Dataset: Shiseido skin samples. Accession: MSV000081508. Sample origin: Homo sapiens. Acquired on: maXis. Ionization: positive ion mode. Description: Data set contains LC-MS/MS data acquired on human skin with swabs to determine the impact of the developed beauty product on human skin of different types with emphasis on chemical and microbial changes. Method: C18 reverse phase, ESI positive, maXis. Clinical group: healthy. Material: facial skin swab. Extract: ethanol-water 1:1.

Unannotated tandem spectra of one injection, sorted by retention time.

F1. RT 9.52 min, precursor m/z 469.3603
90.9732 78
98.1036 94
135.0026 65
162.9004 76
275.1915 97
279.2249 77
287.1732 67
288.1593 16
302.8279 100
315.2150 63
342.7859 51
344.2767 19
352.8031 87
375.1875 19
384.1327 68
422.7849 57
444.9981 77
467.3582 65

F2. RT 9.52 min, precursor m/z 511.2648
142.9368 100
175.0319 15
221.2596 2
261.7486 2
271.0235 6
433.9309 2
440.9828 6
470.3867 4
491.0229 9

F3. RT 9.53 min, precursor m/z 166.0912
95.0577 22
124.0483 61
124.0876 94
125.0711 80
148.0865 100

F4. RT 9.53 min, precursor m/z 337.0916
173.1835 40
176.0629 76
188.9011 100
247.0907 34
254.1377 67
257.2651 82
279.1534 63
294.9297 76
297.1281 91
320.0255 60

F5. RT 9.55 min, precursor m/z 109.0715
108.0779 20
109.0753 100

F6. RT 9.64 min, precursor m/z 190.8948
133.0602 10
140.9439 13
150.0639 66
167.9438 29
172.9733 40
173.0371 36
173.1100 23
173.1589 21
174.0929 41
176.0904 51
190.8972 100

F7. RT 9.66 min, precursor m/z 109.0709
108.9455 56
109.0688 76
109.0768 100
109.2072 23
109.2454 31

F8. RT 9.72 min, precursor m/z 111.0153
108.5174 100

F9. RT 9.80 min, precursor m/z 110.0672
109.0753 100
110.0694 93

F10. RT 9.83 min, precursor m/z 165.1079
124.0843 24
125.1039 12
165.1102 100

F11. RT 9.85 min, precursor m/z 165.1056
83.0603 54
125.0833 100
148.0860 28

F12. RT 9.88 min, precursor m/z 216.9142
80.9474 100
90.9761 49
183.0152 7

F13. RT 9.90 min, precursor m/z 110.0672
97.0074 100

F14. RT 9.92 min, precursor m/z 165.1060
106.9028 32
108.0470 46
124.0839 35
125.0803 66
148.0873 100

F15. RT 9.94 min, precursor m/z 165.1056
106.0634 20
107.0556 29
124.0844 96
125.0817 100
125.1047 22
132.9661 32
142.9656 25
147.0868 16
148.0829 27
149.0797 15

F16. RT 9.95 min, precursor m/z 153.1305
95.0502 100
109.0735 21
111.0671 76
111.0942 91
112.0832 70
112.0992 41
136.0868 64

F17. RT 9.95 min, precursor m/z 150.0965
93.0553 75
109.0756 66
110.0803 82
116.9721 85
132.0776 100
133.0807 53
134.0810 88
136.0979 72

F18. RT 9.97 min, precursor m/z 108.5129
79.0178 25
87.0019 26
89.9506 19
89.9603 23
98.0120 100
98.9810 25
99.0108 30
99.9484 6
100.0128 58
100.9573 10
101.0077 18
101.0794 10
107.0091 6

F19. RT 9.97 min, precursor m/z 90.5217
78.8822 8
79.0176 52
87.9947 9
88.0214 100
88.0784 2

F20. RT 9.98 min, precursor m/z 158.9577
89.9378 58
90.9463 49
96.9723 52
97.9833 22
99.0529 31
99.9469 51
102.9663 23
106.9627 36
108.9617 22
111.9710 27
112.9624 38
113.9636 63
117.9618 71
118.9594 22
123.9663 23
124.9533 22
131.9737 100
133.9730 26
135.9675 98
140.9531 14
140.9681 22
140.9895 29
141.9568 92
144.9932 22
148.9770 40
149.9833 72
150.9540 42
152.0818 26
152.9962 21
153.9652 20

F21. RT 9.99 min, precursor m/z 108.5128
81.9352 18
87.0020 100
88.0027 26
88.0201 20
89.0062 63
89.9016 12
89.9486 35
90.9460 30
91.0272 29
96.0069 19
98.0130 27
99.9969 3

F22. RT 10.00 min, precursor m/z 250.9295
114.9394 11
117.9529 19
151.9820 14
161.8939 4
176.9367 32
186.9260 20
191.9441 14
192.9031 14
193.0856 6
200.8768 11
204.9300 16
208.9567 10
209.9456 12
214.8791 9
214.9167 18
222.9414 40
223.0345 12
226.9147 12
226.9613 4
227.9591 34
228.9602 9
229.9970 24
231.8997 12
232.9271 100
234.9452 24
234.9916 9
243.9206 5
245.9633 12
246.9762 15
247.1450 3
247.9001 16
247.9382 15
